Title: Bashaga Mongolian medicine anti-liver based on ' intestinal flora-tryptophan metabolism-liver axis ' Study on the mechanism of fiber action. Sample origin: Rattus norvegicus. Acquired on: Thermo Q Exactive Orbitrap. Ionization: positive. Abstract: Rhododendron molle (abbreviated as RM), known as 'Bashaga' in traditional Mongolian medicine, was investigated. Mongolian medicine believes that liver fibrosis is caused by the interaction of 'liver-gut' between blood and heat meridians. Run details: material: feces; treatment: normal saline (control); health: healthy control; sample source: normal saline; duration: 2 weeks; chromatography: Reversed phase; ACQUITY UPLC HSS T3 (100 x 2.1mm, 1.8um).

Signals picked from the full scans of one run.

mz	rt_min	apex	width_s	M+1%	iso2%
685.4938	12.64	6.8e5	11	-	-
443.3523	12.64	6.4e5	8	-	-
360.8573	12.64	6.0e5	28	-	-
445.8347	12.64	4.8e5	41	-	-
325.9374	12.64	4.1e5	28	-	-
798.3185	12.64	3.7e5	24	-	-
417.2440	12.64	2.6e5	24	-	-
821.6019	12.64	2.1e5	13	-	-
833.4797	12.64	2.0e5	39	-	-
568.4269	12.67	4.3e5	11	-	-
402.3490	12.67	4.3e5	9	-	-
125.0713	12.67	2.2e5	36	-	-
275.8797	12.67	1.2e5	21	-	-
663.4539	12.71	1.2e6	24	42	-
429.3730	12.71	1.1e6	13	34	-
439.3191	12.71	7.2e5	9	-	-
447.2879	12.71	3.5e5	9	-	-
632.3628	12.71	1.8e5	19	-	-
397.3468	12.74	1.9e6	9	31	-
855.8744	12.78	2.7e5	13	-	-
200.2684	12.81	3.4e5	11	-	-
118.1231	12.85	2.2e6	141	-	-
367.3362	12.85	5.9e5	11	-	-
796.0893	12.85	1.9e5	11	-	-
568.4272	12.89	9.4e5	9	-	-
708.5114	12.89	2.6e5	26	-	-
